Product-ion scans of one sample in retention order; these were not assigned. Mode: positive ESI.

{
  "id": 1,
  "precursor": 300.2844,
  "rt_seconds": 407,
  "peaks": [[83.0824,281],[97.0980,496],[157.1207,220],[169.1224,189],[173.1289,220],[179.1810,292],[191.8814,192],[198.1515,189],[235.2498,178],[240.2269,590],[253.0275,195],[253.2454,167],[255.2084,198],[257.2458,212],[279.1533,234],[281.2429,351],[283.2639,226],[300.2843,1000]]
}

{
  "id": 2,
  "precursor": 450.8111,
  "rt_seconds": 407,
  "peaks": [[87.0415,105],[89.0573,234],[112.0564,106],[133.0832,380],[166.0908,261],[177.1128,260],[184.2114,116],[184.9424,105],[188.1004,150],[240.1054,110],[254.1393,191],[276.1584,112],[340.2077,187],[351.1946,1000],[351.6989,460],[437.2365,173],[449.2505,104],[450.8127,118]]
}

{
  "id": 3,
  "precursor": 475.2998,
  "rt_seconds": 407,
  "peaks": [[85.0996,639],[89.0556,970],[133.0825,1000],[163.1086,596],[177.1645,626],[186.0856,578],[187.1455,710],[191.1836,626],[203.1748,530],[219.1758,524],[225.1882,524],[281.1682,669],[297.2555,524],[341.2820,735],[357.2709,560],[455.3313,916],[472.8260,554],[473.3628,885]]
}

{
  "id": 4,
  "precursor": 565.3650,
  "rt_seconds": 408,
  "peaks": [[117.0878,42],[147.0981,50],[175.1296,38],[177.1113,47],[185.1861,27],[205.1439,36],[229.2137,46],[282.2055,30],[287.2511,38],[287.2811,26],[361.1932,32],[363.3086,30],[417.2588,27],[562.3717,169],[562.8781,44],[562.9229,33],[563.3558,45],[565.3714,1000]]
}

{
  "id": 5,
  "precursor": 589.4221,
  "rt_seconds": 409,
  "peaks": [[89.0575,19],[103.0733,34],[159.1356,17],[171.0846,20],[219.1535,26],[240.2222,22],[273.2177,21],[307.1430,18],[379.1523,17],[393.3002,21],[415.2678,22],[425.2122,18],[439.3211,23],[443.2301,18],[461.2610,21],[491.2347,19],[587.3943,40],[589.4260,1000]]
}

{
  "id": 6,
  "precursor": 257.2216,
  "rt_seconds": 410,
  "peaks": [[109.0626,989],[111.1153,629],[123.1134,1000],[133.0981,809],[134.0936,764],[139.9865,831],[215.1855,797]]
}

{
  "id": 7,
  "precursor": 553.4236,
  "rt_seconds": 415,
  "peaks": [[89.0567,50],[133.0825,211],[177.1134,78],[327.1929,41],[371.2283,1000],[372.2310,230],[551.3542,57],[553.4308,72]]
}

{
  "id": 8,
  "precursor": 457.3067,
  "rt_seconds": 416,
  "peaks": [[107.0821,487],[123.1117,324],[131.1030,313],[149.1006,306],[175.1574,611],[187.0954,349],[189.1619,320],[221.1913,458],[233.1924,342],[247.1679,320],[275.1009,611],[355.3006,313],[399.2983,531],[399.3346,309],[439.3578,1000],[455.2248,327],[455.3056,633],[455.3466,644]]
}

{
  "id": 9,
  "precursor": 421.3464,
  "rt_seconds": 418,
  "peaks": [[89.0554,112],[133.0843,263],[147.1141,94],[177.1127,174],[189.1596,60],[195.1146,85],[201.1602,58],[225.1635,59],[238.0009,55],[239.1474,1000],[240.1496,114],[252.1012,83],[325.2603,47],[342.2547,46],[375.2228,44],[400.2104,60],[405.3140,44],[419.2744,102]]
}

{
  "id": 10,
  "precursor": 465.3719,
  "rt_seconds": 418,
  "peaks": [[85.1007,150],[133.0862,300],[165.0982,188],[177.1089,243],[191.1303,213],[195.1201,227],[226.2043,138],[227.1952,273],[239.1402,144],[240.1520,172],[270.0652,134],[283.1742,1000],[284.1783,132],[372.2362,174],[378.1993,213],[382.1953,142],[422.1790,138],[463.3067,292]]
}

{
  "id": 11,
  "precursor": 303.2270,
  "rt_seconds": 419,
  "peaks": [[93.0682,41],[95.0852,42],[107.0838,64],[109.1012,77],[121.1078,55],[123.1146,149],[133.0964,61],[135.1145,96],[149.1324,102],[161.1268,46],[173.1341,50],[175.1458,74],[195.1381,40],[201.1588,75],[247.1709,72],[257.2244,328],[285.2285,90],[303.2307,1000]]
}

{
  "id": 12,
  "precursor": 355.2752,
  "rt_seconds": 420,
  "peaks": [[80.9428,496],[130.0838,628],[134.0699,657],[147.0799,584],[156.1395,606],[183.1688,642],[222.2113,424],[257.2263,438],[272.8793,424],[279.1198,752],[303.2445,642],[313.2864,402],[331.2945,1000],[332.3134,934],[337.2507,672],[338.2183,409],[353.2238,496],[353.2834,482]]
}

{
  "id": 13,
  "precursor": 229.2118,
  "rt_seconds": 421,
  "peaks": [[83.0853,22],[87.0460,40],[89.0579,71],[103.0737,60],[111.1149,31],[117.0866,36],[121.0984,21],[149.1137,32],[157.1208,32],[172.1295,27],[173.1532,24],[187.1697,37],[193.2049,29],[209.1936,26],[210.1934,27],[211.2039,39],[229.2145,1000]]
}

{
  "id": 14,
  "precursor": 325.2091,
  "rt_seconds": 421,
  "peaks": [[156.9841,104],[198.1055,95],[233.0365,148],[259.2424,177],[280.2090,177],[283.0128,110],[285.1341,170],[301.1399,297],[303.2679,227],[307.2499,237],[308.2689,107],[309.2460,202],[320.2287,284],[325.2065,1000]]
}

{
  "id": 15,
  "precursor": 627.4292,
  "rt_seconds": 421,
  "peaks": [[127.1460,80],[147.1016,90],[177.1163,82],[183.0982,81],[201.1476,101],[215.2008,141],[229.2120,165],[243.2243,139],[245.1554,87],[273.2440,268],[325.2114,1000],[326.2089,237],[331.2795,116],[366.2400,85],[376.3037,76],[377.1592,99],[625.4748,140],[625.5112,130]]
}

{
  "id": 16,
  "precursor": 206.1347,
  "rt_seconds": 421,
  "peaks": [[165.1144,128],[169.1072,124],[170.1124,65],[188.1205,189],[206.1376,1000]]
}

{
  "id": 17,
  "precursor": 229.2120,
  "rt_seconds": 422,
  "peaks": [[96.0670,116],[149.1322,140],[151.0927,91],[168.9191,83],[174.1551,116],[176.9745,68],[177.1334,107],[182.0008,120],[185.0376,67],[186.9481,93],[191.1799,33],[211.2029,83],[229.2149,1000]]
}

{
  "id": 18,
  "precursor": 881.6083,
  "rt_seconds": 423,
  "peaks": [[186.1938,19],[269.1133,20],[274.2404,19],[492.2744,18],[524.8347,29],[525.3766,22],[579.3262,20],[595.2012,18],[674.4169,27],[715.4196,19],[723.3406,24],[771.3028,23],[877.6968,22],[878.6681,34],[879.5377,19],[879.6013,30],[879.6629,21],[881.6171,1000]]
}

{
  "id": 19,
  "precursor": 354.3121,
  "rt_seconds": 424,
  "peaks": [[99.0614,380],[111.0582,162],[113.0793,106],[114.0758,90],[119.0948,207],[154.1007,106],[164.8750,107],[196.1865,101],[201.1254,115],[228.1263,76],[293.2802,95],[312.8118,128],[313.2902,365],[314.2834,83],[331.3043,441],[332.3035,241],[335.2910,76],[354.3160,1000]]
}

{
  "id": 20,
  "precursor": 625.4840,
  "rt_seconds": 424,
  "peaks": [[89.0553,288],[99.0789,200],[129.0895,240],[133.0832,189],[161.1134,330],[229.2200,1000],[243.2281,196],[263.1891,281],[284.1676,207],[287.2581,290],[312.9917,175],[321.1917,196],[327.1774,193],[355.2149,173],[538.2597,191],[622.0366,422],[623.3660,364],[625.4880,686]]
}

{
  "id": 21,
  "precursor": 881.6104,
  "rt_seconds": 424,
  "peaks": [[93.0660,18],[221.1357,16],[273.2418,19],[413.2645,18],[463.2479,27],[471.2244,18],[505.8289,19],[573.2695,22],[606.8481,18],[612.2096,16],[807.5394,18],[810.3815,18],[811.1088,19],[877.7130,17],[878.6530,27],[879.6210,48],[879.6753,25],[881.6164,1000]]
}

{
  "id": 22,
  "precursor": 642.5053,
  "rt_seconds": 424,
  "peaks": [[87.0813,298],[103.0701,233],[127.1455,245],[133.0846,1000],[147.0963,233],[163.1473,248],[171.1743,369],[229.1953,257],[259.2202,292],[271.2026,460],[273.2448,378],[287.2531,319],[288.2812,289],[310.2215,248],[331.2796,372],[625.3975,351],[626.4855,466],[639.9530,463]]
}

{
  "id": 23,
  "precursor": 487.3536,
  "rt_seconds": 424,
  "peaks": [[145.1238,193],[147.0979,245],[175.1467,170],[193.1556,148],[197.1187,197],[227.1587,162],[229.2097,195],[287.2495,175],[299.1506,143],[359.1803,249],[362.3100,183],[380.6994,143],[380.7347,193],[392.3279,181],[424.3360,162],[445.0500,177],[485.1168,470],[487.3604,1000]]
}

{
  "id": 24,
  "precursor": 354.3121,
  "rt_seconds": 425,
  "peaks": [[95.0127,101],[99.0619,149],[111.0577,65],[113.0738,65],[127.0936,83],[131.0865,165],[153.0973,105],[183.1146,76],[252.2768,83],[263.2246,65],[290.2143,82],[295.2748,70],[296.2868,61],[313.2881,171],[331.2932,460],[331.3918,73],[332.3037,88],[354.3160,1000]]
}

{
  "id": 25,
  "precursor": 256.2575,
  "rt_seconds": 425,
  "peaks": [[116.1017,124],[139.1219,149],[161.1280,67],[191.9794,75],[213.1393,93],[249.9080,67],[254.2491,72],[256.2590,1000]]
}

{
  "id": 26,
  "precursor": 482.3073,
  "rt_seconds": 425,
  "peaks": [[117.0896,430],[133.0865,385],[147.0968,452],[172.1715,363],[185.1936,552],[208.0317,511],[211.0093,389],[223.0621,1000],[233.0656,370],[248.0648,348],[250.1298,322],[277.1085,367],[297.0798,341],[299.0645,641],[312.9651,304],[337.2296,430],[341.2207,300],[373.7169,574]]
}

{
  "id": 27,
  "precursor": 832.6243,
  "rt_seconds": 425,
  "peaks": [[95.0502,85],[117.0511,84],[125.1277,80],[145.1207,85],[147.0974,136],[177.1169,105],[205.1430,89],[221.1357,80],[229.2085,174],[230.2140,81],[291.2236,85],[504.8460,103],[591.3425,82],[635.3958,159],[636.3961,110],[807.9737,96],[830.6303,123],[832.6334,1000]]
}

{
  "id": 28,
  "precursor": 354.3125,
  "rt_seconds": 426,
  "peaks": [[75.0245,214],[99.0576,514],[129.0679,190],[131.0837,272],[157.1027,298],[171.0826,197],[197.1715,251],[294.8766,195],[295.2873,366],[313.2931,303],[314.3239,171],[331.3076,458],[332.3044,716],[332.9102,195],[336.2344,164],[336.3013,190],[338.3407,324],[354.3171,1000]]
}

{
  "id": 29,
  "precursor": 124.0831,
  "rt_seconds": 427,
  "peaks": [[97.9482,129],[124.0857,1000]]
}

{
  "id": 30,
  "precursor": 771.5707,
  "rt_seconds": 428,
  "peaks": [[133.0837,377],[145.1271,373],[171.1746,364],[184.1057,382],[189.1656,386],[223.1495,391],[229.2223,1000],[273.2405,754],[283.1709,405],[363.3157,396],[467.3397,586],[539.2401,364],[549.4365,414],[564.4016,455],[767.5314,364],[768.0333,532],[768.5204,582],[769.5161,455]]
}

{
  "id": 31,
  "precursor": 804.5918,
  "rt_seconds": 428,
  "peaks": [[129.0887,59],[133.0589,53],[133.0818,349],[175.0882,70],[175.1125,55],[177.1089,137],[199.9725,66],[246.1069,82],[297.2555,66],[309.2093,55],[342.2000,65],[507.2749,54],[591.3531,109],[592.3701,90],[677.3679,65],[789.7708,56],[802.0029,64],[804.5999,1000]]
}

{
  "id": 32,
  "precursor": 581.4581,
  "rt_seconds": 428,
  "peaks": [[87.0411,481],[87.0782,440],[105.0891,255],[127.1538,281],[147.1015,246],[163.0999,249],[164.9221,264],[171.1013,258],[185.1878,443],[191.1239,287],[216.1172,243],[229.2128,1000],[243.2242,475],[287.2581,525],[331.2788,243],[369.2328,279],[579.6463,478],[581.4509,484]]
}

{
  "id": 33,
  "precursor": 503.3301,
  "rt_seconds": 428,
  "peaks": [[85.1023,81],[101.0971,81],[103.0747,84],[117.0866,104],[133.0883,105],[215.1945,109],[273.2324,112],[283.2116,90],[296.2348,82],[419.2030,132],[445.3656,83],[459.3761,80],[460.3739,93],[469.2725,83],[487.3798,92],[492.3408,91],[501.3858,83],[503.3346,1000]]
}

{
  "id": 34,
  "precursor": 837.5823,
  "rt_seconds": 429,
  "peaks": [[131.0703,22],[161.0999,26],[171.1755,33],[233.0726,23],[266.1785,25],[291.1801,24],[294.1440,21],[323.2033,26],[338.3582,25],[420.1628,25],[423.1541,27],[443.0654,30],[721.5158,23],[764.5136,22],[793.5101,28],[835.5737,530],[836.0204,24],[837.5848,1000]]
}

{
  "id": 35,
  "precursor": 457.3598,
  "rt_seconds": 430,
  "peaks": [[89.0557,672],[97.1028,752],[135.1181,599],[149.1298,591],[159.1107,620],[187.1450,774],[205.1478,774],[270.2117,745],[291.2308,985],[301.2066,715],[321.2460,672],[330.8974,613],[353.3028,730],[413.2763,613],[439.3540,1000],[440.3587,956],[446.8246,774],[449.8017,657]]
}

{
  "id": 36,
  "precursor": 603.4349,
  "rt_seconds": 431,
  "peaks": [[101.0567,39],[133.0869,46],[141.1568,48],[148.1000,51],[151.1303,58],[216.1311,46],[221.0300,42],[257.2226,57],[266.9021,47],[400.3619,42],[405.2053,39],[545.3966,88],[547.3502,69],[578.9705,43],[583.5582,47],[584.2464,39],[601.3881,40],[603.4386,1000]]
}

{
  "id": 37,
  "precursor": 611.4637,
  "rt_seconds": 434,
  "peaks": [[101.0940,55],[133.0836,189],[177.1131,65],[221.1335,116],[229.2135,44],[371.2193,47],[392.1938,46],[415.2545,1000],[416.2516,89],[577.3024,51]]
}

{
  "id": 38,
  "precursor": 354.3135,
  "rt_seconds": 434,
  "peaks": [[95.0196,247],[99.0522,339],[99.0813,224],[101.0394,306],[117.0728,247],[133.0761,249],[141.1089,200],[165.0913,226],[211.9996,242],[227.2307,239],[293.1869,211],[300.0774,213],[313.2919,1000],[330.1943,224],[330.2840,224],[331.1567,213],[331.3030,782],[332.3141,280]]
}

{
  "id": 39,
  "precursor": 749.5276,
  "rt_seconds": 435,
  "peaks": [[253.1589,524],[306.1355,628],[334.2313,579],[341.3176,567],[342.1107,518],[364.1684,659],[419.2465,512],[497.3541,939],[535.4109,616],[536.1446,518],[537.3370,756],[638.3853,524],[685.5674,531],[691.3570,1000],[700.9068,555],[745.5977,640],[746.5010,781],[747.5266,531]]
}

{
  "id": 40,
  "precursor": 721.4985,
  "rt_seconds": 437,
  "peaks": [[115.1100,28],[147.1199,36],[235.1477,33],[249.1720,37],[253.0116,33],[345.1490,66],[379.9126,35],[403.1617,35],[419.1984,38],[425.2778,27],[436.1717,35],[497.3690,76],[606.7126,30],[634.0549,31],[718.4863,43],[718.5267,38],[719.4884,152],[721.5073,1000]]
}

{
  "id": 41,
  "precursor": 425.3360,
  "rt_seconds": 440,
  "peaks": [[87.0782,82],[97.0619,78],[125.0954,82],[158.1012,77],[159.1143,85],[173.1297,75],[185.1138,98],[205.1581,512],[255.2122,115],[271.1974,73],[279.2064,84],[289.2085,89],[311.2345,75],[331.2646,98],[407.3192,87],[423.3256,104],[423.3674,108],[425.3415,1000]]
}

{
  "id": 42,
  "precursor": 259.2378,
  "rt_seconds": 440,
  "peaks": [[97.0991,87],[107.0832,26],[109.0989,29],[119.0812,17],[125.1308,37],[135.1159,62],[149.1292,37],[161.1317,20],[163.1456,247],[164.1521,16],[175.1463,21],[177.1616,142],[178.1667,30],[189.1630,103],[190.1692,15],[203.1779,174],[204.1838,32],[259.2403,1000]]
}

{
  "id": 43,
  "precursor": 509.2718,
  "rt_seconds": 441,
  "peaks": [[145.1165,54],[161.1122,57],[171.1682,77],[192.1452,52],[233.1492,57],[246.1956,56],[311.2050,59],[355.1991,54],[379.2375,51],[425.2068,55],[453.2173,89],[465.3287,99],[466.3356,117],[467.3249,49],[469.2573,55],[487.2351,53],[506.3607,80],[509.2763,1000]]
}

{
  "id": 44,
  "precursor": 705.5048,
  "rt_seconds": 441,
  "peaks": [[127.0781,41],[131.0689,35],[185.1535,32],[215.1769,30],[228.1184,491],[229.1191,93],[230.1328,30],[296.6987,39],[300.1719,31],[357.2070,35],[399.2417,55],[400.2538,41],[406.6983,33],[463.7912,52],[472.3697,30],[701.4516,43],[703.4890,43],[705.5090,1000]]
}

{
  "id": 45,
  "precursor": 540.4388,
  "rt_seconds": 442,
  "peaks": [[133.0829,86],[161.1176,63],[169.0726,48],[229.2164,72],[243.2355,51],[327.1931,45],[374.7125,46],[427.2586,47],[479.4038,62],[480.4125,50],[497.3586,1000],[498.3665,395],[499.3627,68],[515.3607,107],[523.4184,304],[524.4246,94],[525.4283,70],[538.3293,46]]
}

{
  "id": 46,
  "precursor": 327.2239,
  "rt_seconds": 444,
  "peaks": [[128.0672,93],[177.0278,64],[177.1614,142],[303.2785,99],[325.2728,383],[327.2272,1000]]
}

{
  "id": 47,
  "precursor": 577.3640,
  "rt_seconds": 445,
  "peaks": [[133.0888,22],[175.0989,21],[185.1181,18],[185.1595,21],[226.2297,28],[227.1933,20],[232.1134,24],[269.1797,20],[277.2086,24],[329.1895,24],[366.2408,23],[409.0633,22],[574.3452,18],[574.3945,38],[575.2974,19],[575.3677,25],[575.7148,19],[577.3720,1000]]
}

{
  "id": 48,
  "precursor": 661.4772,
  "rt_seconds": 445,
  "peaks": [[103.0752,31],[133.0840,32],[136.0604,28],[145.1221,37],[207.0219,42],[260.2328,32],[267.1179,32],[300.2033,30],[321.2268,38],[353.2842,46],[355.2605,39],[359.2165,34],[375.3021,34],[534.3275,40],[550.4395,29],[646.5991,32],[659.4155,60],[661.4818,1000]]
}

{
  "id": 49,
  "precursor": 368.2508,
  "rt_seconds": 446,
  "peaks": [[327.2271,1000],[328.2330,137],[329.2280,40],[345.2381,271],[346.2413,58]]
}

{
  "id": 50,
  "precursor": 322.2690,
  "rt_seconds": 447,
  "peaks": [[152.9415,198],[155.9583,174],[161.1244,188],[177.1639,445],[189.1631,394],[192.0283,83],[258.8375,193],[259.2387,1000],[264.1559,223],[303.2166,76],[304.2784,156],[305.2430,704],[306.2592,357],[320.2412,83]]
}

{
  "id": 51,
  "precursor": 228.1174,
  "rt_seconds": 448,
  "peaks": [[115.1073,184],[228.1169,1000]]
}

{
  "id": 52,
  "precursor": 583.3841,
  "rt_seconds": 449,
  "peaks": [[103.0385,62],[117.0896,48],[133.0836,53],[175.1278,39],[179.1287,41],[191.1107,70],[229.2156,47],[279.2039,43],[293.1901,48],[337.2234,40],[370.1935,42],[395.0515,42],[406.2386,39],[453.3289,39],[485.3224,39],[579.6620,41],[580.9113,47],[583.3881,1000]]
}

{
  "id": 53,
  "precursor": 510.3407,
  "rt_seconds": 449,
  "peaks": [[87.0760,102],[89.0576,174],[103.0723,211],[133.0833,114],[177.1089,138],[216.2020,97],[259.1466,119],[301.1912,108],[315.2840,147],[316.2237,125],[329.2870,124],[355.2300,159],[381.2825,140],[390.6748,141],[469.0831,93],[493.4046,116],[507.2763,113],[510.3428,1000]]
}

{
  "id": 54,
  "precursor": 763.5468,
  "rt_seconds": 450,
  "peaks": [[111.1030,15],[129.1527,18],[149.1121,14],[207.1477,18],[215.2005,18],[249.1728,20],[256.8184,15],[313.3174,16],[349.2572,19],[357.0754,19],[483.2924,15],[569.3079,16],[583.3882,14],[624.8881,17],[759.6172,14],[760.5762,33],[761.4846,19],[763.5539,1000]]
}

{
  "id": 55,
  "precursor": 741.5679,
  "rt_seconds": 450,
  "peaks": [[144.1016,403],[145.1155,474],[171.1805,375],[185.1854,379],[215.1980,715],[229.2114,1000],[231.1714,368],[262.0903,383],[273.2483,395],[283.2559,621],[284.2588,387],[288.2567,715],[302.2804,348],[309.1924,403],[327.2894,391],[630.8862,415],[678.4996,352],[687.0807,348]]
}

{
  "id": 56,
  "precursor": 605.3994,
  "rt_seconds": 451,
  "peaks": [[117.0508,99],[143.1040,93],[182.0694,142],[203.1246,98],[222.1510,98],[229.2136,101],[235.1488,121],[257.2309,90],[319.2250,85],[362.2222,115],[371.2367,102],[457.3464,115],[485.4064,107],[563.3176,110],[602.9285,149],[603.3863,102],[603.4415,1000],[605.3997,723]]
}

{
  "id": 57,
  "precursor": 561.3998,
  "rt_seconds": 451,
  "peaks": [[103.0742,480],[115.0802,146],[117.0896,160],[131.1044,190],[133.0868,262],[147.1028,153],[157.1167,163],[187.0958,131],[205.1196,160],[215.1967,173],[229.2132,381],[233.1775,235],[289.2508,192],[317.2727,168],[329.3055,180],[526.4690,163],[558.8274,177],[559.4119,1000]]
}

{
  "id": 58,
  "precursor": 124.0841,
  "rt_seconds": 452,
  "peaks": [[115.9619,212],[116.9653,110],[124.0867,1000]]
}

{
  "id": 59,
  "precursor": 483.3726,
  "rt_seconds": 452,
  "peaks": [[168.1105,386],[195.1171,332],[195.1362,478],[205.1411,366],[220.1555,410],[226.2629,332],[271.1218,434],[286.2669,332],[313.1159,366],[314.7502,469],[315.1988,351],[350.1585,342],[359.1596,366],[368.2309,371],[445.2283,858],[458.1921,381],[461.1955,459],[481.3615,1000]]
}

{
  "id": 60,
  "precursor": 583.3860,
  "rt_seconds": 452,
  "peaks": [[89.0577,68],[99.0860,46],[117.0893,53],[142.0082,47],[143.1116,54],[148.1025,56],[185.1829,110],[207.1517,58],[219.1485,49],[249.1659,56],[332.2889,51],[377.0432,46],[411.2972,58],[414.2714,74],[467.3195,60],[542.3278,55],[580.9136,75],[583.3931,1000]]
}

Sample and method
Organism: Homo sapiens
Mass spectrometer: maXis
Preparation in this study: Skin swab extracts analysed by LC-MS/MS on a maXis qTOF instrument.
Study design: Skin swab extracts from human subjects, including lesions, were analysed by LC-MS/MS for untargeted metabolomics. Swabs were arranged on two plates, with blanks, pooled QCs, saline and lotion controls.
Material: skin swab extract
Dataset: skin swabs
Accession: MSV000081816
